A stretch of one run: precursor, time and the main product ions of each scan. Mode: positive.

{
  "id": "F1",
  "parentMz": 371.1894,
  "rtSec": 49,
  "peakList": [[102.052, 15], [110.071, 22], [120.080, 18], [129.103, 19], [146.090, 13], [180.101, 13], [208.115, 13], [226.122, 14], [369.175, 14], [371.189, 100]]
}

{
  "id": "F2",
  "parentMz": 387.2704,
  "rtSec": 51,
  "peakList": [[136.080, 34], [157.108, 37], [197.133, 35], [211.155, 93], [212.103, 45], [212.159, 45], [215.137, 37], [231.169, 35], [274.185, 48], [387.272, 100]]
}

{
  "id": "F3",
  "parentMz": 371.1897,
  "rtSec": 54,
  "peakList": [[111.051, 10], [112.083, 14], [146.090, 13], [147.080, 21], [179.098, 10], [187.180, 12], [188.073, 12], [268.129, 11], [353.179, 10], [371.190, 100]]
}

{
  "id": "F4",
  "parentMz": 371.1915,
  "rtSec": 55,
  "peakList": [[129.103, 15], [130.047, 15], [130.088, 15], [136.078, 20], [146.092, 14], [147.075, 14], [156.080, 16], [188.071, 11], [268.128, 19], [371.191, 100]]
}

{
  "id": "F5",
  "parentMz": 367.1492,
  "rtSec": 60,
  "peakList": [[110.074, 32], [120.080, 100], [130.068, 40], [132.084, 32], [144.079, 36], [170.055, 33], [184.076, 31], [188.069, 60], [230.090, 40], [231.096, 33]]
}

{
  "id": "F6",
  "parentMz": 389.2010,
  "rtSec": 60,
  "peakList": [[130.089, 50], [144.079, 42], [159.093, 43], [167.082, 44], [188.069, 56], [195.076, 43], [212.102, 43], [212.132, 45], [230.138, 49], [389.197, 100]]
}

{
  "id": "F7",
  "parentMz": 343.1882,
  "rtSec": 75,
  "peakList": [[112.079, 21], [136.076, 25], [192.064, 21], [198.107, 24], [206.082, 32], [211.120, 24], [237.062, 24], [285.134, 21], [341.176, 29], [343.186, 100]]
}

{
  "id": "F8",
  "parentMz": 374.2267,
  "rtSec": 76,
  "peakList": [[101.064, 24], [148.061, 38], [170.059, 20], [199.179, 100], [228.081, 18], [229.111, 28], [230.136, 22], [358.168, 20], [371.194, 19], [372.196, 47]]
}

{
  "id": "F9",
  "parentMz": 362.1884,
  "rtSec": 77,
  "peakList": [[140.072, 100], [146.058, 43], [170.043, 36], [199.181, 97], [200.130, 67], [203.105, 38], [231.096, 41], [247.126, 41], [270.087, 78], [271.088, 36]]
}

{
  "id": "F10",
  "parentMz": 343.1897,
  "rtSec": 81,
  "peakList": [[120.078, 66], [129.102, 87], [151.044, 67], [156.077, 69], [199.178, 100], [200.136, 65], [207.080, 88], [229.163, 71], [237.057, 76], [341.174, 74]]
}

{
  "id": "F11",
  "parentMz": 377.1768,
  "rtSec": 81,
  "peakList": [[112.079, 19], [120.081, 58], [136.075, 49], [196.067, 20], [213.099, 21], [261.092, 25], [317.151, 23], [333.151, 25], [375.186, 33], [377.179, 100]]
}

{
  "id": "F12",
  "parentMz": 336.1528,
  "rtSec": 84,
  "peakList": [[129.101, 44], [130.060, 31], [160.084, 32], [182.056, 32], [230.084, 38], [240.114, 40], [246.123, 47], [258.122, 100], [276.136, 72], [300.135, 45]]
}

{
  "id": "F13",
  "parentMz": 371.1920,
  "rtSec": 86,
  "peakList": [[129.103, 11], [152.071, 10], [182.085, 11], [192.101, 10], [199.104, 8], [199.181, 10], [254.108, 9], [353.181, 18], [369.196, 9], [371.191, 100]]
}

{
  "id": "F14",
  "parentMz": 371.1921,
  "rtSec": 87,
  "peakList": [[129.102, 7], [136.076, 7], [164.106, 8], [179.102, 7], [187.107, 11], [189.094, 7], [192.099, 7], [199.181, 7], [210.117, 7], [371.192, 100]]
}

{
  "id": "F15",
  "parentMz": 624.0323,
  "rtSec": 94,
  "peakList": [[331.952, 4], [393.971, 4], [413.974, 2], [455.986, 3], [475.992, 4], [477.987, 6], [540.005, 15], [558.021, 5], [622.029, 100], [624.032, 3]]
}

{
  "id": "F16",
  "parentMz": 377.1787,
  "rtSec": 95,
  "peakList": [[116.069, 28], [120.079, 28], [132.079, 17], [136.075, 55], [188.067, 18], [197.026, 23], [199.108, 17], [216.108, 28], [239.105, 18], [377.176, 100]]
}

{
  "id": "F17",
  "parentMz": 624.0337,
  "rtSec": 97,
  "peakList": [[331.956, 3], [393.971, 3], [413.976, 3], [455.986, 3], [475.997, 3], [477.988, 8], [540.007, 15], [541.010, 3], [558.016, 5], [622.029, 100]]
}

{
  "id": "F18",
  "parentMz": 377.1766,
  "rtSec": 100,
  "peakList": [[112.076, 16], [116.072, 18], [128.981, 12], [136.075, 40], [137.079, 13], [199.090, 14], [235.140, 12], [295.166, 14], [335.170, 14], [377.177, 100]]
}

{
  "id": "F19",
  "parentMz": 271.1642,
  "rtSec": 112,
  "peakList": [[136.076, 23], [152.081, 20], [154.086, 17], [155.106, 18], [162.055, 25], [169.075, 24], [174.019, 16], [238.040, 17], [255.103, 17], [271.165, 100]]
}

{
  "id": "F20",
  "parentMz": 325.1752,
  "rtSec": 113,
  "peakList": [[162.055, 33], [207.112, 100], [208.123, 23], [225.119, 24], [233.035, 50], [246.043, 28], [279.019, 30], [279.993, 29], [308.027, 30], [325.176, 78]]
}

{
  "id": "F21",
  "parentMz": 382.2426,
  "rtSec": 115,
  "peakList": [[110.071, 100], [138.060, 19], [178.134, 40], [181.087, 27], [196.053, 23], [221.109, 27], [223.154, 77], [225.060, 20], [237.058, 44], [251.155, 33]]
}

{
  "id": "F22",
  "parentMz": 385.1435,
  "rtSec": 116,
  "peakList": [[110.071, 84], [136.075, 22], [180.030, 19], [181.087, 100], [194.039, 20], [218.073, 18], [225.056, 21], [237.057, 88], [263.079, 23], [340.219, 20]]
}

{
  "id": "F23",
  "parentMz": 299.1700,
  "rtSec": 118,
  "peakList": [[110.072, 26], [110.095, 19], [121.060, 19], [135.083, 20], [154.097, 24], [164.080, 19], [171.109, 18], [176.065, 24], [182.095, 21], [299.170, 100]]
}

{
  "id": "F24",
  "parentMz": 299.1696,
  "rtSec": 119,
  "peakList": [[125.060, 19], [157.136, 20], [160.098, 16], [162.056, 20], [164.080, 15], [171.113, 17], [199.117, 19], [253.093, 17], [281.157, 18], [299.173, 100]]
}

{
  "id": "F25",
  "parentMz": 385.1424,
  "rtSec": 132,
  "peakList": [[110.071, 30], [136.076, 21], [181.087, 44], [194.038, 30], [196.055, 23], [222.108, 21], [225.054, 29], [237.058, 100], [238.057, 26], [326.109, 22]]
}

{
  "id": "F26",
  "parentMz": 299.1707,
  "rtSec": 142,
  "peakList": [[136.079, 9], [143.116, 10], [154.095, 12], [164.081, 9], [171.112, 10], [182.095, 6], [199.118, 8], [252.100, 7], [281.160, 8], [299.171, 100]]
}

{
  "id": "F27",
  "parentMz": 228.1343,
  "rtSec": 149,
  "peakList": [[115.053, 10], [130.063, 23], [143.072, 57], [144.080, 15], [146.059, 34], [154.066, 12], [156.079, 15], [157.087, 20], [158.096, 100], [168.081, 67]]
}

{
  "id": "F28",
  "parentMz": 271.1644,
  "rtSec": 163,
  "peakList": [[119.058, 24], [120.045, 21], [136.074, 35], [144.103, 27], [148.099, 20], [167.083, 32], [171.116, 23], [227.101, 33], [255.137, 26], [271.168, 100]]
}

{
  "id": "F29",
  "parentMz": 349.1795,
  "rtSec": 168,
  "peakList": [[158.098, 28], [162.088, 22], [188.068, 21], [188.110, 21], [190.097, 27], [191.080, 20], [220.091, 22], [230.116, 25], [231.114, 38], [349.178, 100]]
}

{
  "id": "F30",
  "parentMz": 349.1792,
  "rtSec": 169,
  "peakList": [[120.081, 35], [136.075, 21], [146.060, 22], [159.112, 26], [190.097, 34], [205.109, 25], [207.115, 24], [231.114, 33], [232.112, 21], [349.180, 100]]
}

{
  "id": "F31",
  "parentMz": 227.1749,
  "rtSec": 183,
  "peakList": [[136.075, 21], [141.025, 18], [154.063, 53], [155.065, 22], [163.117, 14], [179.112, 14], [180.099, 16], [181.074, 100], [182.074, 27], [209.069, 60]]
}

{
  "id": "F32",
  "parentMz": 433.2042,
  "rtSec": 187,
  "peakList": [[120.081, 21], [129.101, 21], [136.075, 14], [159.090, 24], [171.114, 14], [187.141, 15], [219.132, 15], [263.138, 21], [303.097, 14], [433.203, 100]]
}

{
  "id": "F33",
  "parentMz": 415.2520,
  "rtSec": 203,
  "peakList": [[114.058, 21], [130.063, 32], [133.084, 22], [136.077, 29], [147.113, 20], [172.073, 21], [201.122, 22], [223.114, 21], [253.156, 23], [290.137, 100]]
}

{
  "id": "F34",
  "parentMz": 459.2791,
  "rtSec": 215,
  "peakList": [[116.072, 30], [129.103, 35], [133.085, 100], [136.074, 56], [177.110, 67], [201.121, 61], [215.136, 29], [229.116, 45], [283.099, 31], [325.103, 35]]
}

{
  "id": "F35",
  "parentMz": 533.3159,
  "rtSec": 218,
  "peakList": [[126.051, 25], [133.087, 100], [136.075, 34], [145.085, 42], [187.108, 23], [247.150, 25], [290.172, 24], [302.143, 26], [307.001, 32], [355.205, 24]]
}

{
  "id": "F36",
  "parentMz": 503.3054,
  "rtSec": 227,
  "peakList": [[133.086, 100], [136.076, 31], [177.111, 41], [185.167, 29], [186.087, 40], [187.074, 31], [199.183, 25], [201.121, 30], [215.136, 30], [229.151, 30]]
}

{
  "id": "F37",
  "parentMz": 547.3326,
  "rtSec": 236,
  "peakList": [[116.075, 27], [120.081, 34], [133.086, 100], [136.074, 39], [171.111, 24], [177.110, 34], [180.103, 22], [197.127, 20], [231.101, 25], [286.142, 27]]
}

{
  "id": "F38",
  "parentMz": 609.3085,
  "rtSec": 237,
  "peakList": [[110.071, 5], [129.101, 7], [180.099, 8], [197.129, 5], [214.084, 5], [256.093, 5], [274.088, 5], [292.096, 17], [399.183, 5], [609.310, 100]]
}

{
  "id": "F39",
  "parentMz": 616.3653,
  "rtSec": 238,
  "peakList": [[171.113, 18], [173.129, 18], [197.089, 27], [200.138, 25], [214.118, 100], [228.140, 21], [272.158, 26], [295.091, 33], [327.198, 18], [385.251, 24]]
}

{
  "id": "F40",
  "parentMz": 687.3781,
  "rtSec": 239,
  "peakList": [[133.086, 1], [687.379, 100]]
}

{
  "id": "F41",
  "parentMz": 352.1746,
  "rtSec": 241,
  "peakList": [[120.080, 27], [145.015, 22], [157.133, 20], [163.026, 21], [188.070, 20], [207.053, 23], [233.069, 28], [263.079, 28], [330.164, 41], [352.174, 100]]
}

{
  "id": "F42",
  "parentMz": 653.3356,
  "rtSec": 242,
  "peakList": [[164.071, 1], [168.100, 1], [177.101, 1], [213.160, 1], [230.113, 1], [264.099, 1], [348.131, 1], [375.147, 1], [403.215, 1], [653.336, 100]]
}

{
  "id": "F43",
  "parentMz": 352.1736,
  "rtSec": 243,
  "peakList": [[120.081, 39], [145.016, 28], [157.134, 21], [163.028, 26], [188.071, 38], [233.071, 28], [277.092, 25], [307.105, 26], [308.145, 23], [352.173, 100]]
}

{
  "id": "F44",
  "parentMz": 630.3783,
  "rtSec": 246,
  "peakList": [[159.113, 39], [185.124, 55], [187.108, 78], [189.123, 61], [240.131, 44], [300.190, 49], [353.214, 67], [371.231, 81], [627.322, 100], [628.316, 64]]
}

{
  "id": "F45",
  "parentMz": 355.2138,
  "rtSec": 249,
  "peakList": [[133.085, 25], [138.052, 21], [145.087, 15], [180.067, 14], [192.105, 13], [195.121, 15], [196.096, 100], [197.098, 23], [198.078, 31], [199.183, 19]]
}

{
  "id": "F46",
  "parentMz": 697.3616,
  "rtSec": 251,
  "peakList": [[120.080, 2], [129.103, 2], [159.092, 3], [164.069, 3], [167.068, 3], [182.080, 4], [373.129, 2], [389.162, 2], [427.223, 2], [697.362, 100]]
}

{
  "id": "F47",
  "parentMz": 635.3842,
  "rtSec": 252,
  "peakList": [[133.084, 100], [164.067, 24], [177.113, 37], [182.079, 68], [206.120, 27], [213.162, 26], [227.121, 24], [291.173, 36], [315.139, 28], [342.203, 25]]
}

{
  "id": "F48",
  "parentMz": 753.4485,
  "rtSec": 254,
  "peakList": [[101.061, 7], [133.086, 100], [134.089, 7], [145.084, 14], [175.095, 10], [177.112, 55], [178.116, 8], [189.112, 9], [215.129, 6], [221.138, 12]]
}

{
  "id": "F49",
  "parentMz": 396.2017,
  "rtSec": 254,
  "peakList": [[189.043, 11], [207.054, 8], [233.069, 11], [255.117, 8], [263.081, 8], [277.095, 9], [352.176, 8], [374.187, 19], [374.690, 7], [396.202, 100]]
}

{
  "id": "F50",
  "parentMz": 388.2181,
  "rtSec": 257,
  "peakList": [[120.083, 42], [146.119, 38], [159.091, 46], [173.131, 37], [180.099, 42], [196.142, 48], [217.101, 41], [305.158, 56], [349.181, 73], [361.184, 100]]
}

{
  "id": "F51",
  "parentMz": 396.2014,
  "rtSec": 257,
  "peakList": [[189.045, 15], [207.052, 17], [233.069, 29], [251.080, 15], [271.120, 18], [277.097, 29], [349.186, 22], [374.186, 27], [374.693, 16], [396.201, 100]]
}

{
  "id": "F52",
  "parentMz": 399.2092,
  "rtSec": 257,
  "peakList": [[120.081, 70], [162.091, 45], [164.071, 44], [180.101, 44], [273.126, 51], [349.185, 44], [396.204, 58], [396.702, 55], [397.206, 80], [399.209, 100]]
}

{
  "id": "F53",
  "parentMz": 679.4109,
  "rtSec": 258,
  "peakList": [[106.029, 23], [133.087, 100], [177.109, 69], [180.101, 46], [226.119, 24], [230.081, 24], [247.147, 32], [343.165, 88], [418.216, 33], [491.170, 25]]
}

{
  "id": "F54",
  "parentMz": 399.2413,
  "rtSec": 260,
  "peakList": [[89.061, 8], [101.059, 28], [102.067, 7], [120.079, 7], [133.085, 100], [145.085, 44], [177.111, 25], [178.113, 7], [195.123, 6], [211.096, 11]]
}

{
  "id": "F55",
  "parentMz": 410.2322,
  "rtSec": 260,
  "peakList": [[133.084, 65], [177.112, 28], [217.102, 30], [261.129, 53], [305.157, 60], [317.158, 39], [349.184, 100], [361.182, 74], [393.208, 97], [405.209, 87]]
}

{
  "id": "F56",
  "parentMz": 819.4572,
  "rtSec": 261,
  "peakList": [[133.085, 2], [819.458, 100]]
}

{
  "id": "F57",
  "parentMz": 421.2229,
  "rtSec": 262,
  "peakList": [[217.103, 22], [233.071, 16], [277.065, 17], [295.076, 26], [305.161, 23], [393.212, 16], [418.214, 37], [418.716, 56], [419.218, 28], [421.221, 100]]
}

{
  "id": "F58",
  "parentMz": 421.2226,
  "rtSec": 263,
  "peakList": [[180.100, 31], [205.095, 17], [225.065, 13], [278.072, 23], [295.073, 20], [296.082, 13], [418.214, 24], [418.715, 34], [419.219, 20], [421.224, 100]]
}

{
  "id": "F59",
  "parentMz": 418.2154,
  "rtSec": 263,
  "peakList": [[133.086, 19], [180.101, 16], [207.054, 16], [233.068, 18], [294.155, 21], [361.184, 11], [393.210, 13], [396.200, 26], [396.702, 12], [418.215, 100]]
}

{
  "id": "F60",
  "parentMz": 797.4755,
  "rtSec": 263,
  "peakList": [[133.086, 100], [145.087, 16], [175.099, 19], [177.111, 66], [180.103, 35], [189.115, 14], [221.138, 33], [283.178, 16], [303.177, 15], [347.127, 15]]
}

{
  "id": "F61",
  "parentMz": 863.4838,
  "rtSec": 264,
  "peakList": [[133.086, 2], [177.111, 1], [863.485, 100]]
}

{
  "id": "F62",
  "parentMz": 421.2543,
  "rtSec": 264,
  "peakList": [[101.060, 24], [102.067, 6], [133.086, 100], [134.088, 10], [139.086, 7], [145.085, 46], [177.112, 37], [180.102, 7], [195.120, 6], [295.166, 7]]
}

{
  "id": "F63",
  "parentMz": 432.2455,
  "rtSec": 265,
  "peakList": [[133.086, 65], [177.111, 32], [217.104, 24], [261.131, 38], [305.158, 75], [317.157, 25], [349.182, 93], [361.184, 62], [393.209, 100], [405.208, 67]]
}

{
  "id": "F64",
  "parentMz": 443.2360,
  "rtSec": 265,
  "peakList": [[233.071, 11], [349.185, 9], [393.209, 15], [418.213, 10], [418.717, 12], [437.235, 10], [440.228, 46], [440.729, 41], [441.229, 17], [443.236, 100]]
}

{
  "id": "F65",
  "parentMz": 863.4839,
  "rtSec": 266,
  "peakList": [[133.086, 1], [134.087, 1], [177.112, 1], [863.485, 100]]
}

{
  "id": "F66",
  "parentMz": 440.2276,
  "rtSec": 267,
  "peakList": [[133.083, 11], [180.102, 12], [233.069, 13], [251.078, 10], [277.095, 10], [305.158, 12], [393.207, 12], [396.203, 10], [418.213, 19], [440.227, 100]]
}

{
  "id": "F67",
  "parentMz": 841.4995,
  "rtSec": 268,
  "peakList": [[127.076, 14], [131.071, 12], [133.086, 100], [145.086, 19], [175.097, 12], [177.112, 81], [180.102, 17], [189.113, 14], [221.141, 15], [443.200, 12]]
}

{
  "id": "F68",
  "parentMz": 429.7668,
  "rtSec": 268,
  "peakList": [[101.058, 30], [133.086, 100], [145.087, 32], [177.113, 48], [180.099, 32], [261.130, 36], [349.182, 56], [361.180, 46], [393.210, 40], [405.210, 42]]
}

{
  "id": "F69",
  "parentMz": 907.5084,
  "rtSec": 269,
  "peakList": [[133.087, 1], [177.112, 1], [886.532, 1], [907.511, 100]]
}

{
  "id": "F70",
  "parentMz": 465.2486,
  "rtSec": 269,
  "peakList": [[349.184, 15], [393.208, 12], [437.235, 12], [440.227, 9], [440.728, 10], [462.241, 62], [462.742, 51], [463.241, 17], [463.744, 10], [465.250, 100]]
}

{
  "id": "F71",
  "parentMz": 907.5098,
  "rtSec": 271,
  "peakList": [[133.086, 1], [134.089, 1], [177.111, 1], [265.159, 1], [907.510, 100]]
}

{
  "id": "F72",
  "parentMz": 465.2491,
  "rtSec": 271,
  "peakList": [[233.071, 9], [305.154, 9], [393.209, 13], [405.212, 12], [440.227, 11], [449.235, 10], [462.241, 46], [462.741, 39], [463.246, 15], [465.248, 100]]
}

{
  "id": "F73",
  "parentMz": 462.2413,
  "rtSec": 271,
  "peakList": [[133.086, 12], [180.101, 14], [233.069, 13], [305.155, 12], [349.183, 14], [393.207, 15], [437.233, 11], [440.226, 28], [449.236, 13], [462.240, 100]]
}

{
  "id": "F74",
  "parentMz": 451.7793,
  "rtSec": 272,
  "peakList": [[133.085, 100], [145.084, 51], [177.112, 38], [180.100, 68], [261.128, 42], [305.157, 45], [361.181, 40], [393.209, 65], [437.237, 57], [449.233, 54]]
}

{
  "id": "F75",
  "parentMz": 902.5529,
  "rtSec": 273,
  "peakList": [[101.059, 16], [131.072, 12], [133.086, 100], [175.094, 12], [177.111, 71], [215.126, 17], [221.136, 28], [277.166, 12], [885.526, 23], [902.561, 28]]
}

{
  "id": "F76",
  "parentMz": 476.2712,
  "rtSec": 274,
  "peakList": [[133.085, 77], [177.112, 36], [261.132, 26], [305.157, 36], [349.183, 76], [361.181, 31], [393.208, 100], [405.208, 52], [437.234, 84], [449.235, 60]]
}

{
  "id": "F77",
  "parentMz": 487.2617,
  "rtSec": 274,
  "peakList": [[233.069, 8], [349.182, 8], [393.209, 10], [437.236, 13], [449.235, 8], [462.241, 10], [484.254, 58], [484.754, 45], [485.256, 15], [487.262, 100]]
}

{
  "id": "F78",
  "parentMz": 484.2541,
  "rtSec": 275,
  "peakList": [[133.085, 9], [233.070, 10], [277.095, 7], [349.184, 10], [393.208, 10], [437.235, 10], [462.241, 11], [462.742, 6], [481.259, 8], [484.254, 100]]
}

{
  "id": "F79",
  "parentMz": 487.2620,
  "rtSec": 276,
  "peakList": [[349.185, 8], [393.211, 9], [437.238, 8], [449.233, 7], [462.240, 7], [481.262, 6], [484.254, 39], [484.755, 35], [485.257, 16], [487.263, 100]]
}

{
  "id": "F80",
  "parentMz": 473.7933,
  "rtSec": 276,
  "peakList": [[133.086, 100], [145.085, 28], [177.112, 46], [180.102, 27], [305.155, 41], [349.184, 41], [393.207, 73], [405.212, 31], [437.235, 59], [449.234, 57]]
}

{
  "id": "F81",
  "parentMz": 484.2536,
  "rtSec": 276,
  "peakList": [[133.086, 13], [180.101, 11], [277.096, 11], [349.182, 12], [393.210, 11], [437.236, 11], [462.242, 15], [462.746, 10], [481.259, 11], [484.254, 100]]
}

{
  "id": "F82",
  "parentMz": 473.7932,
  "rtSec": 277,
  "peakList": [[120.080, 27], [133.086, 100], [177.110, 48], [180.102, 46], [229.152, 26], [305.158, 34], [349.186, 42], [393.209, 48], [437.236, 54], [449.231, 40]]
}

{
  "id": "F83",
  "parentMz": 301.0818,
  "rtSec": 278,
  "peakList": [[106.029, 36], [108.079, 11], [110.060, 10], [124.039, 100], [124.073, 8], [125.043, 8], [162.092, 6], [180.102, 19], [198.123, 8], [199.073, 7]]
}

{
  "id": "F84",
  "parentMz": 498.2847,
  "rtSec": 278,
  "peakList": [[133.086, 100], [177.111, 48], [305.155, 45], [349.182, 68], [393.209, 88], [405.208, 41], [437.233, 85], [449.236, 61], [481.261, 64], [493.262, 52]]
}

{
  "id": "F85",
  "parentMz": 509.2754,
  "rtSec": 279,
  "peakList": [[133.087, 7], [349.183, 7], [393.209, 7], [437.233, 7], [449.235, 7], [484.255, 7], [506.266, 30], [506.769, 38], [507.268, 10], [509.275, 100]]
}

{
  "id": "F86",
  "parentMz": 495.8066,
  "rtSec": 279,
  "peakList": [[133.085, 100], [145.085, 31], [177.112, 61], [180.102, 30], [349.182, 47], [393.208, 60], [405.209, 31], [437.234, 75], [481.260, 55], [493.260, 45]]
}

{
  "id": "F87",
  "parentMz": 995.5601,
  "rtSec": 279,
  "peakList": [[133.086, 1], [177.109, 2], [178.116, 1], [180.101, 1], [221.136, 1], [293.189, 1], [305.186, 1], [991.606, 1], [992.622, 1], [995.561, 100]]
}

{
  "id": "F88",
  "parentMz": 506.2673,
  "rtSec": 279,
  "peakList": [[133.085, 12], [177.111, 7], [277.094, 7], [349.182, 10], [393.211, 12], [437.233, 13], [481.262, 11], [484.252, 8], [493.263, 9], [506.267, 100]]
}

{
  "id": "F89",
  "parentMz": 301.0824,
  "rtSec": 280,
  "peakList": [[106.029, 27], [107.032, 2], [124.039, 100], [125.042, 10], [180.103, 3], [185.072, 2]]
}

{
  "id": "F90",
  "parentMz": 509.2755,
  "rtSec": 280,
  "peakList": [[133.084, 7], [180.102, 12], [349.183, 10], [393.208, 9], [437.237, 12], [449.233, 7], [506.265, 41], [506.768, 39], [507.269, 13], [509.275, 100]]
}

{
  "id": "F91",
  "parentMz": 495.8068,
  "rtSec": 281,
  "peakList": [[133.087, 100], [177.112, 49], [180.101, 61], [305.154, 29], [349.181, 38], [393.209, 70], [437.235, 67], [449.237, 29], [481.261, 53], [493.263, 29]]
}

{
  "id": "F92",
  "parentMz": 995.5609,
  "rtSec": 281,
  "peakList": [[133.084, 4], [177.113, 1], [180.107, 1], [280.132, 1], [371.203, 1], [483.260, 1], [490.186, 1], [665.334, 1], [992.614, 1], [995.561, 100]]
}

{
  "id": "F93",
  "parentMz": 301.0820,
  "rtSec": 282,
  "peakList": [[106.028, 38], [107.032, 4], [124.040, 100], [125.041, 10], [132.082, 2], [138.093, 2], [161.052, 2], [180.102, 8], [185.067, 3], [229.058, 3]]
}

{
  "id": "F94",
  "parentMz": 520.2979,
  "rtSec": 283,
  "peakList": [[133.086, 100], [177.112, 47], [305.157, 37], [349.183, 61], [393.208, 62], [405.209, 28], [437.234, 75], [449.235, 31], [481.260, 59], [493.260, 49]]
}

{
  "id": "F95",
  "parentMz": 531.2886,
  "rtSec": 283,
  "peakList": [[349.182, 7], [393.207, 9], [437.233, 9], [481.260, 11], [493.261, 8], [528.281, 34], [528.780, 28], [529.283, 16], [529.788, 6], [531.288, 100]]
}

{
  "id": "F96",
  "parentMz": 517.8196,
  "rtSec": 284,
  "peakList": [[133.085, 100], [145.087, 24], [177.112, 53], [305.155, 26], [349.185, 45], [393.208, 52], [437.236, 51], [449.236, 36], [481.261, 37], [493.260, 29]]
}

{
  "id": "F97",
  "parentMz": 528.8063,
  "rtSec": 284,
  "peakList": [[133.085, 93], [177.112, 65], [305.158, 59], [349.183, 69], [393.209, 94], [437.233, 100], [449.235, 57], [481.261, 64], [493.260, 60], [525.286, 74]]
}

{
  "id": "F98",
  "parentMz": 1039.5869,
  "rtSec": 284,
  "peakList": [[133.086, 4], [134.092, 1], [177.111, 3], [180.106, 1], [265.162, 1], [305.183, 1], [325.187, 1], [328.209, 1], [487.163, 1], [1039.588, 100]]
}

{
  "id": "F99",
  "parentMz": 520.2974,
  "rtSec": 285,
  "peakList": [[133.086, 100], [177.113, 44], [180.101, 81], [305.157, 32], [349.184, 39], [393.210, 55], [437.237, 74], [449.234, 43], [481.262, 72], [493.262, 48]]
}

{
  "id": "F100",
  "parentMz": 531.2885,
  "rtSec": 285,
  "peakList": [[180.102, 6], [349.178, 5], [437.237, 5], [481.260, 10], [506.268, 5], [528.280, 19], [528.780, 26], [529.282, 10], [529.777, 4], [531.289, 100]]
}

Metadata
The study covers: Homo sapiens, Rattus norvegicus
Instrument: maXis
Preparation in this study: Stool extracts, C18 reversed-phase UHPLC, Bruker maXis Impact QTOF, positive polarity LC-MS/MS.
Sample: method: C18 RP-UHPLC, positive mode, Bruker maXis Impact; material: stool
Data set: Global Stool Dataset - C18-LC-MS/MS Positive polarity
